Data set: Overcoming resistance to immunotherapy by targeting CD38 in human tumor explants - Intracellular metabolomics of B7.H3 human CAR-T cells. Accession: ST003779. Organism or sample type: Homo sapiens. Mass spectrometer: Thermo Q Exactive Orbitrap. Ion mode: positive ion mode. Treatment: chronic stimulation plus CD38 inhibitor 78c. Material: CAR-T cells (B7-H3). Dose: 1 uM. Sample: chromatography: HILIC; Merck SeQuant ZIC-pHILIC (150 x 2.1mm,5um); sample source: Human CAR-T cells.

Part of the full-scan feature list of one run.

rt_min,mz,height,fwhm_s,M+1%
14.13,138.106,7.9e5,13,-
14.13,127.098,4.9e5,19,-
14.13,157.109,4.2e5,14,-
14.13,187.132,3.7e5,25,-
14.13,207.109,3.2e5,19,-
14.13,175.093,2.9e5,15,-
14.15,184.130,1.2e6,25,-
14.15,122.085,5.5e5,23,-
14.15,175.134,3.1e5,15,-
14.15,173.137,3.0e5,486,-
14.15,621.444,2.3e5,22,-
14.17,175.127,1.5e6,26,-
14.17,175.058,5.0e5,20,-
14.17,779.519,4.2e5,9,-
14.17,621.194,3.3e5,12,-
14.19,710.364,2.2e5,9,-
14.21,112.087,1.1e6,37,-
14.23,710.222,3.2e5,12,-
14.25,138.106,6.3e5,11,-
14.33,120.095,3.9e5,34,-
14.35,116.082,3.2e5,22,-
14.35,400.888,2.3e5,278,-
14.42,304.900,3.2e5,285,-
14.46,189.135,1.2e6,19,9
14.46,88.076,1.1e6,172,-
14.46,156.077,7.6e5,81,-
14.60,202.119,2.2e5,31,-
14.74,235.093,1.1e6,24,9
14.74,166.071,4.0e5,122,-
15.04,129.066,4.6e5,36,-
15.08,147.077,1.2e6,30,-
15.34,89.071,9.7e5,30,-
15.42,257.933,9.7e5,19,-
15.42,262.889,4.9e5,19,-
15.42,284.871,3.3e5,20,-
15.52,236.124,2.5e5,25,-
15.58,128.107,4.6e5,437,-
15.68,119.082,1.4e6,25,5
15.86,109.101,4.8e5,498,11
16.22,152.048,8.0e5,492,5
16.22,168.139,6.6e5,435,-
16.22,284.197,4.0e5,173,-
16.22,173.118,2.4e5,182,-
16.34,200.201,1.6e6,5,11
16.34,184.206,3.7e5,5,-
16.34,146.154,3.4e5,440,-
16.34,220.183,3.3e5,5,-
16.34,230.212,3.2e5,11,-
16.46,176.103,1.1e6,24,7
16.54,322.911,3.7e5,287,-
16.66,128.954,1.8e6,185,-
16.66,261.121,5.2e5,164,-
16.74,198.001,2.6e5,159,-
16.90,351.938,3.1e5,146,-
16.90,375.938,2.2e5,172,22
16.92,163.072,1.7e6,20,5
16.96,164.103,4.8e5,32,-
16.98,98.072,2.1e5,8,-
17.00,197.017,2.8e5,171,-
17.12,124.087,2.2e6,5,-
17.12,98.072,1.2e6,6,-
17.16,143.040,1.0e6,171,-
17.16,374.904,4.7e5,6,-
17.16,250.051,2.2e5,6,-
17.26,75.056,2.6e5,23,-
17.30,244.933,2.6e5,20,-
17.30,344.893,2.2e5,20,22
17.40,143.040,8.8e5,14,-
17.40,144.928,8.7e5,23,-
17.40,296.926,2.6e5,18,-
17.42,146.166,2.0e6,14,9
17.42,148.061,7.5e5,25,-
17.42,135.077,5.9e5,20,-
17.42,266.915,2.4e5,17,-
17.44,88.076,1.1e6,26,-
17.44,119.040,2.9e5,20,-
17.46,124.087,2.0e6,5,-
17.50,166.085,5.4e5,13,-
17.50,105.066,3.2e5,23,-
17.50,290.885,2.8e5,19,-
17.52,269.061,5.7e5,11,-
17.54,147.077,2.4e5,27,-
17.56,250.178,3.0e5,11,-
17.57,194.115,1.0e6,19,14
17.57,191.084,3.4e5,18,-
17.61,129.139,3.4e5,28,-
17.63,234.077,2.0e6,7,-
17.63,484.896,2.8e5,5,-
17.63,186.944,2.5e5,5,-
17.65,166.975,2.4e5,7,-
17.67,250.892,3.8e5,7,-
17.67,286.928,2.6e5,17,-
17.67,296.072,2.3e5,29,-
17.69,128.947,1.8e6,5,-
17.75,128.944,7.4e5,30,-
17.75,526.832,6.9e5,22,-
17.75,801.815,6.5e5,22,-
17.75,274.890,5.6e5,25,-
17.75,907.779,5.0e5,21,-
17.75,104.008,4.6e5,26,-
